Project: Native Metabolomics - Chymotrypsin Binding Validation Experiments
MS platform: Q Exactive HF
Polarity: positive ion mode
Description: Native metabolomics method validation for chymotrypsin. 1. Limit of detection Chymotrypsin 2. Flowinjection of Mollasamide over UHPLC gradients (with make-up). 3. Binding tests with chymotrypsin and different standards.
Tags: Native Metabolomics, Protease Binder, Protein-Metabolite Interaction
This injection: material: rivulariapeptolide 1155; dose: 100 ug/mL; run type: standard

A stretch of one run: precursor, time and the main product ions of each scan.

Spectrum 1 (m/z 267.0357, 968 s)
	73.0476, 84.5
	75.0265, 5.4
	83.9134, 3.8
	91.0580, 100.0
	211.0267, 5.1
	220.8030, 4.9
	220.8242, 9.1
	227.0225, 12.4
	229.0016, 33.6
	240.9479, 6.5
	250.9703, 5.6
	251.0049, 8.5
	252.9548, 5.7
	252.9835, 29.1
	265.0208, 14.7
	267.0352, 17.8

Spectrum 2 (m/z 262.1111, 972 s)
	73.0476, 57.5
	91.0579, 72.6
	116.0535, 9.2
	221.0849, 14.9
	239.0953, 100.0

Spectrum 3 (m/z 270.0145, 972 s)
	150.0160, 55.1
	233.9505, 67.8
	256.9518, 63.3
	267.9998, 100.0

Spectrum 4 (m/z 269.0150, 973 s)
	73.0473, 32.7
	91.0576, 52.2
	167.0767, 15.3
	178.7875, 19.2
	220.8149, 49.2
	253.9544, 29.9
	254.9626, 55.0
	266.9983, 100.0

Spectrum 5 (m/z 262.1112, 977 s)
	62.0123, 5.0
	62.0630, 4.3
	73.0475, 36.3
	91.0580, 66.9
	221.0842, 14.8
	239.0956, 100.0

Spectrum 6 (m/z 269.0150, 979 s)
	73.0472, 66.3
	82.0658, 36.6
	91.0576, 84.4
	112.1492, 31.2
	231.0004, 42.7
	254.9607, 51.1
	267.0001, 100.0

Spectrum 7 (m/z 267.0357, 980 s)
	73.0476, 82.3
	91.0580, 100.0
	93.0364, 5.3
	222.8071, 8.3
	225.0427, 6.0
	227.0218, 15.0
	229.0023, 37.1
	240.9475, 8.0
	247.0130, 5.1
	252.9832, 28.3
	265.0207, 23.4
	267.0352, 23.8

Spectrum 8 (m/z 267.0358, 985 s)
	68.0734, 4.0
	73.0475, 82.5
	91.0580, 100.0
	95.0658, 3.5
	211.0275, 4.4
	213.0957, 3.7
	225.0429, 7.4
	227.0222, 8.2
	229.0019, 31.7
	240.9468, 6.6
	247.0121, 5.3
	248.9905, 4.0
	251.0069, 4.7
	252.9840, 30.8
	254.9638, 3.8
	265.0201, 18.6
	267.0359, 25.4

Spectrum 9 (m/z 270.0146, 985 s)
	79.0686, 30.7
	219.9090, 100.0
	267.9993, 39.9

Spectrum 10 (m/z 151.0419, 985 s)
	52.0212, 37.6
	73.0473, 30.9
	91.0579, 37.7
	93.0548, 43.5
	95.0862, 48.0
	109.0656, 76.1
	151.0423, 100.0

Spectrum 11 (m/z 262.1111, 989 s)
	73.0475, 40.6
	91.0580, 55.7
	221.0835, 19.3
	239.0953, 100.0

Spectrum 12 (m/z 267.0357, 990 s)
	73.0475, 77.3
	91.0580, 100.0
	118.1027, 3.7
	167.7908, 3.5
	198.1361, 3.8
	199.1190, 3.5
	211.0267, 6.2
	225.0424, 5.7
	227.0229, 8.2
	229.0018, 33.5
	240.9469, 5.2
	250.9691, 3.7
	252.9828, 27.2
	254.9660, 4.7
	264.9921, 3.9
	265.0206, 20.1
	267.0358, 21.9
